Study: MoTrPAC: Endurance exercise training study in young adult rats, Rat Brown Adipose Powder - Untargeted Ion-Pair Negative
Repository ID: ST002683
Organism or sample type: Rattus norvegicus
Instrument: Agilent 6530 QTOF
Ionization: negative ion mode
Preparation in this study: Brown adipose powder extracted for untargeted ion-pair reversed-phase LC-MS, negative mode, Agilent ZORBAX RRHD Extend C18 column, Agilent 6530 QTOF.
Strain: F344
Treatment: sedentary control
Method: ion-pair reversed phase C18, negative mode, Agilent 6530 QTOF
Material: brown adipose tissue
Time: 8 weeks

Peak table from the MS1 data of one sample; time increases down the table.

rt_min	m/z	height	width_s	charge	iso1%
13.70	1166.696	6.8e3	52	-	-
13.70	741.044	5.3e3	17	-	-
13.70	613.016	4.0e3	17	-	-
13.70	583.022	3.2e3	9	-	-
13.70	702.040	3.2e3	16	-	-
13.70	806.062	2.9e3	17	-	-
13.70	654.037	2.8e3	58	-	-
13.70	792.052	2.7e3	51	-	-
13.70	764.043	2.7e3	36	-	-
13.70	836.058	2.3e3	40	-	-
13.70	529.010	2.1e3	13	-	-
13.72	724.044	3.3e3	48	-	-
13.72	752.049	3.1e3	50	-	-
13.72	813.046	3.0e3	17	1	77
13.72	668.024	2.8e3	13	-	-
13.72	810.055	2.6e3	26	-	-
13.72	828.058	2.3e3	25	-	-
13.72	844.062	2.2e3	46	-	-
13.72	852.065	2.1e3	39	-	-
13.72	842.052	2.1e3	27	-	-
13.73	772.048	3.4e3	23	-	-
13.73	648.036	3.3e3	46	-	-
13.73	754.054	3.1e3	32	-	-
13.73	784.058	2.8e3	22	-	-
13.73	794.055	2.8e3	21	-	-
13.73	812.043	2.8e3	41	-	-
13.73	533.006	2.4e3	18	-	-
13.73	840.049	2.3e3	27	-	-
13.75	718.049	2.7e3	19	-	-
13.75	840.059	2.5e3	6	-	-
13.75	854.058	2.4e3	48	-	-
13.75	626.030	2.3e3	10	-	-
13.77	231.944	6.7e3	81	-	-
13.77	621.361	4.9e3	4	-	-
13.77	868.064	4.9e3	56	-	-
13.77	804.052	2.9e3	27	-	-
13.77	764.054	2.9e3	33	-	-
13.77	445.302	2.9e3	6	-	-
13.77	770.054	2.7e3	48	-	-
13.77	820.057	2.6e3	28	-	-
13.77	517.313	2.3e3	4	-	-
13.77	598.021	2.2e3	8	-	-
13.77	472.254	2.2e3	29	-	-
13.77	918.227	2.1e3	9	-	-
13.78	838.542	8.6e3	6	1	52
13.78	515.313	5.8e3	4	-	-
13.78	141.017	5.3e3	6	-	-
13.78	796.495	5.0e3	5	1	50
13.78	525.342	4.9e3	4	-	-
13.78	782.479	4.2e3	6	-	-
13.78	599.011	3.2e3	8	-	-
13.78	742.044	3.2e3	41	-	-
13.78	712.411	2.7e3	8	-	-
13.78	830.058	2.3e3	36	-	-
13.78	831.053	2.2e3	14	-	-
13.78	62.987	2.1e3	53	-	-
13.80	731.027	3.6e3	11	-	-
13.80	280.159	3.4e3	48	-	-
13.80	790.052	2.9e3	35	-	-
13.82	510.269	5.2e3	4	-	-
13.82	323.187	4.1e3	4	-	-
13.82	532.249	3.1e3	5	-	-
13.82	743.041	3.1e3	13	-	-
13.82	577.007	2.9e3	13	-	-
13.82	796.059	2.3e3	19	-	-
13.82	800.064	2.1e3	8	-	-
13.82	682.027	2.1e3	10	-	-
13.83	964.269	5.9e3	7	1	51
13.83	814.050	2.6e3	8	-	-
13.83	558.327	2.3e3	4	-	-
13.85	988.269	5.0e3	6	1	42
13.85	603.008	2.3e3	12	-	-
13.87	496.304	6.3e3	5	-	-
13.87	712.036	3.0e3	15	-	-
13.87	761.039	2.4e3	12	-	-
13.87	685.018	2.3e3	11	-	-
13.87	689.027	2.2e3	11	-	-
13.88	514.361	3.6e3	4	-	-
13.90	473.224	2.7e3	10	-	-
13.90	492.259	2.4e3	4	-	-
13.92	1166.694	7.7e3	12	-	-
13.92	953.043	4.6e3	51	-	-
13.92	475.285	4.3e3	5	-	-
13.92	687.016	3.0e3	6	-	-
13.92	735.034	2.4e3	5	-	-
13.92	595.007	2.4e3	9	-	-
13.92	746.031	2.3e3	8	-	-
13.92	702.031	2.3e3	9	-	-
13.92	1109.065	2.1e3	10	-	-
13.93	996.741	1.0e4	13	-	-
13.93	426.261	3.6e3	5	-	-
13.93	739.035	2.4e3	10	-	-
13.93	806.051	2.3e3	11	-	-
13.93	808.046	2.1e3	8	-	-
13.95	499.285	1.0e4	5	1	26
13.95	1123.011	4.0e3	14	-	-
13.95	722.035	2.8e3	7	-	-
13.95	659.020	2.7e3	9	-	-
13.95	1085.063	2.7e3	7	-	-
13.97	468.255	7.1e3	5	-	-
13.97	745.168	3.3e3	5	-	-
13.97	490.237	3.3e3	5	-	-
13.97	660.192	2.9e3	4	-	-
13.97	826.036	2.5e3	7	-	-
13.97	1170.062	2.5e3	7	-	-
13.97	1177.058	2.4e3	9	-	-
13.97	1155.049	2.3e3	5	-	-
13.97	1165.058	2.2e3	10	-	-
13.97	1129.059	2.2e3	11	-	-
13.97	131.944	2.1e3	11	-	-
13.97	633.013	2.1e3	5	-	-
13.98	411.248	1.0e4	5	1	22
13.98	1183.056	2.3e3	12	-	-
13.98	1131.050	2.3e3	12	-	-
13.98	1057.051	2.2e3	8	-	-
14.00	471.263	5.8e3	19	-	-
14.00	1038.020	4.4e3	56	-	-
14.00	920.240	4.1e3	4	-	-
14.00	1099.054	2.7e3	8	-	-
14.00	1117.051	2.5e3	14	-	-
14.00	1197.053	2.3e3	14	-	-
14.00	1185.058	2.2e3	9	-	-
14.00	1179.061	2.2e3	12	-	-
14.00	1119.053	2.1e3	13	-	-
14.02	1141.057	2.5e3	13	-	-
14.05	868.034	5.4e3	5	-	-
14.05	1035.028	2.3e3	13	-	-
14.07	1081.680	9.6e3	5	-	-
14.07	472.244	3.2e3	5	-	-
14.07	280.148	2.9e3	7	-	-
14.07	1171.020	2.7e3	5	-	-
14.07	391.275	2.5e3	5	-	-
14.08	1166.652	8.1e3	7	-	-
14.08	132.920	4.7e3	52	-	-
14.08	467.269	3.6e3	6	-	-
14.08	1119.006	3.1e3	5	-	-
14.08	1125.011	3.1e3	7	-	-
14.08	1191.018	2.9e3	5	-	-
14.08	1161.012	2.8e3	6	1	72
14.08	1053.005	2.8e3	7	-	-
14.08	1073.009	2.7e3	6	-	-
14.08	1151.013	2.6e3	6	-	-
14.08	402.284	2.5e3	5	-	-
14.08	1061.011	2.4e3	7	-	-
14.08	1097.014	2.4e3	7	-	-
14.10	1110.993	3.4e3	7	-	-
14.12	316.909	7.5e3	7	-	-
14.12	1147.011	3.3e3	7	-	-
14.12	1173.016	2.8e3	6	-	-
14.12	1105.008	2.6e3	7	-	-
14.12	1065.008	2.6e3	6	-	-
14.12	996.998	2.3e3	6	-	-
14.13	316.907	6.3e3	32	-	-
14.13	449.311	4.7e3	4	-	-
14.13	789.157	4.5e3	4	-	-
14.13	868.021	4.3e3	19	1	35
14.13	1068.992	3.4e3	26	-	-
14.13	874.134	3.1e3	5	-	-
14.13	1042.997	2.7e3	29	-	-
14.13	959.107	2.6e3	7	-	-
14.13	954.013	2.1e3	6	-	-
14.15	1054.993	3.4e3	22	-	-
14.15	1139.001	3.0e3	8	1	76
14.15	1185.002	2.9e3	7	-	-
14.15	1108.007	2.8e3	6	-	-
14.15	1044.995	2.7e3	34	-	-
14.15	1028.993	2.4e3	34	-	-
14.15	1035.002	2.3e3	10	-	-
14.15	966.989	2.1e3	6	-	-
14.17	1112.998	3.4e3	27	-	-
14.17	1174.997	3.4e3	20	-	-
14.17	1154.997	3.3e3	17	-	-
14.17	1100.998	3.3e3	19	-	-
14.17	1078.992	3.0e3	25	-	-
14.17	980.976	2.8e3	6	-	-
14.17	1060.003	2.3e3	7	-	-
14.17	938.983	2.3e3	19	-	-
14.18	1166.640	8.4e3	18	-	-
14.18	1016.249	4.3e3	7	1	54
14.18	1182.998	3.5e3	17	-	-
14.18	1179.013	3.4e3	11	-	-
14.18	1096.993	3.3e3	29	-	-
14.18	1150.998	3.2e3	29	-	-
14.18	1126.996	3.2e3	33	-	-
14.18	1164.993	3.2e3	26	-	-
14.18	1042.984	3.1e3	10	-	-
14.18	1158.997	3.0e3	30	-	-
14.18	1092.999	3.0e3	24	-	-
14.18	1070.991	2.9e3	31	-	-
14.18	1020.992	2.7e3	17	-	-
14.18	1040.992	2.6e3	35	-	-
14.18	1030.994	2.5e3	36	-	-
14.18	1006.992	2.5e3	33	-	-
14.18	1138.003	2.4e3	6	-	-
14.18	981.994	2.2e3	12	-	-
14.18	946.989	2.1e3	29	-	-
14.20	283.123	4.5e3	8	-	-
14.20	1160.999	3.3e3	33	-	-
14.20	1118.993	3.3e3	22	-	-
14.20	1181.001	3.2e3	25	-	-
